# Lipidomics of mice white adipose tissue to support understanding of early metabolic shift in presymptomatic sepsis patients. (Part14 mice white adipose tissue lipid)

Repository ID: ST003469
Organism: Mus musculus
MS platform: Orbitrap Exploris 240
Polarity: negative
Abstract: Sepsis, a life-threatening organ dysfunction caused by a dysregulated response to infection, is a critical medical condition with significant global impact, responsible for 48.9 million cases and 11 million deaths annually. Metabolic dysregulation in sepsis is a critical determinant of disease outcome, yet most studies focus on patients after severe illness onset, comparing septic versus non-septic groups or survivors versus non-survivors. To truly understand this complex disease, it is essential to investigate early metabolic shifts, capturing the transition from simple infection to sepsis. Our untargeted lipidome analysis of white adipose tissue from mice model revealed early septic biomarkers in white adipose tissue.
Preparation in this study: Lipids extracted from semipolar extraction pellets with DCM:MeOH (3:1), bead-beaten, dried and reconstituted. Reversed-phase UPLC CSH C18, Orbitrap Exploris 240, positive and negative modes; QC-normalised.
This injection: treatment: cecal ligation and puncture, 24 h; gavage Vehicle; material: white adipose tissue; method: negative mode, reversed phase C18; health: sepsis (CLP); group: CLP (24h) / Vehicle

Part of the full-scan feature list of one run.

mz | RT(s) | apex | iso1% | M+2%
947.181 | 528 | 1.6e5 | 89 | 71
219.892 | 529 | 1.5e5 | - | -
205.840 | 530 | 6.2e5 | - | -
207.837 | 530 | 6.1e5 | - | -
209.834 | 530 | 2.0e5 | - | -
303.939 | 530 | 1.6e5 | - | -
709.551 | 534 | 2.3e5 | 42 | 10
884.562 | 534 | 1.6e5 | 51 | -
766.537 | 536 | 1.4e5 | 40 | -
838.596 | 537 | 3.3e5 | 49 | 17
672.497 | 538 | 4.1e5 | 45 | 11
261.892 | 539 | 3.2e5 | - | -
887.565 | 540 | 2.2e5 | 41 | -
828.361 | 540 | 1.4e5 | 59 | 78
819.464 | 541 | 1.3e5 | - | -
778.320 | 542 | 7.4e5 | 40 | 17
893.154 | 542 | 2.5e5 | 77 | 73
951.234 | 542 | 2.2e5 | 81 | -
995.077 | 542 | 1.5e5 | - | -
797.331 | 542 | 1.4e5 | - | -
772.330 | 542 | 1.4e5 | 44 | -
771.484 | 542 | 8.7e5 | 50 | -
770.486 | 542 | 2.4e5 | - | -
1015.088 | 542 | 1.7e5 | 59 | -
1013.088 | 542 | 1.6e5 | - | -
1050.417 | 542 | 1.5e5 | 61 | -
954.232 | 542 | 1.4e5 | 41 | -
775.458 | 543 | 5.4e5 | 44 | 13
702.500 | 543 | 2.8e5 | - | -
720.487 | 543 | 2.5e5 | 46 | -
1447.036 | 543 | 2.5e5 | 52 | -
988.444 | 543 | 2.2e5 | - | -
794.383 | 543 | 1.9e5 | 55 | -
1133.131 | 543 | 1.4e5 | 62 | 40
693.468 | 543 | 1.3e5 | 61 | 37
421.226 | 544 | 2.5e5 | 27 | -
997.078 | 544 | 1.4e5 | - | -
869.450 | 544 | 1.4e5 | - | -
1468.011 | 544 | 1.3e5 | 96 | -
913.440 | 544 | 1.3e5 | 57 | -
926.475 | 544 | 1.3e5 | 84 | -
852.470 | 544 | 1.0e6 | 48 | 15
920.457 | 544 | 5.8e5 | 48 | 15
858.486 | 544 | 4.3e5 | 61 | 14
820.478 | 544 | 2.5e5 | 46 | 20
867.435 | 544 | 2.3e5 | - | -
836.495 | 544 | 1.8e5 | - | -
806.474 | 544 | 1.7e5 | - | -
982.428 | 545 | 2.7e5 | 53 | -
491.359 | 545 | 2.5e5 | - | -
203.087 | 545 | 2.1e5 | - | -
884.487 | 545 | 2.0e5 | 39 | -
1014.088 | 545 | 1.7e5 | - | -
981.427 | 545 | 1.7e5 | - | -
936.430 | 545 | 1.5e5 | - | -
854.591 | 545 | 9.6e5 | 51 | 16
1446.033 | 545 | 2.7e5 | - | -
780.471 | 545 | 2.5e5 | - | -
842.590 | 545 | 1.8e5 | - | -
953.231 | 545 | 1.6e5 | - | -
1453.111 | 545 | 1.4e5 | 84 | -
1043.396 | 545 | 1.3e5 | 62 | -
1025.158 | 546 | 5.3e5 | 90 | 109
502.138 | 546 | 3.8e5 | 30 | 72
868.441 | 546 | 2.4e5 | - | -
271.921 | 546 | 2.2e5 | - | -
842.460 | 546 | 1.6e5 | - | -
807.485 | 546 | 1.6e5 | - | -
461.116 | 546 | 1.4e5 | 36 | -
727.107 | 547 | 9.4e5 | 62 | 52
908.208 | 547 | 5.1e5 | 88 | 48
843.585 | 547 | 4.4e5 | 54 | 13
970.202 | 547 | 3.0e5 | - | -
943.184 | 547 | 2.9e5 | 78 | -
889.196 | 547 | 1.3e5 | 74 | 77
907.207 | 547 | 5.5e5 | - | -
1021.200 | 547 | 3.5e5 | 86 | 75
512.166 | 547 | 3.3e5 | - | -
229.874 | 547 | 3.3e5 | - | -
906.557 | 547 | 1.4e5 | 29 | -
920.519 | 547 | 1.3e5 | 57 | -
973.203 | 547 | 1.3e5 | 51 | -
945.182 | 548 | 3.2e5 | 56 | 39
996.085 | 548 | 1.5e5 | 94 | 76
1006.124 | 549 | 4.6e5 | 80 | 67
765.568 | 549 | 1.5e5 | 35 | -
911.205 | 549 | 1.5e5 | - | -
241.946 | 549 | 1.5e5 | - | -
905.554 | 549 | 2.3e5 | - | -
972.202 | 549 | 2.0e5 | - | -
971.205 | 549 | 1.9e5 | - | -
1024.198 | 550 | 1.4e5 | - | -
954.122 | 551 | 2.9e5 | 90 | 56
946.578 | 551 | 1.7e5 | - | -
953.122 | 551 | 2.8e5 | - | -
752.523 | 552 | 5.6e5 | 48 | 13
790.539 | 552 | 1.7e5 | - | -
816.516 | 555 | 3.0e5 | 49 | 18
766.538 | 555 | 2.2e5 | 52 | -
878.486 | 555 | 1.7e5 | 50 | -
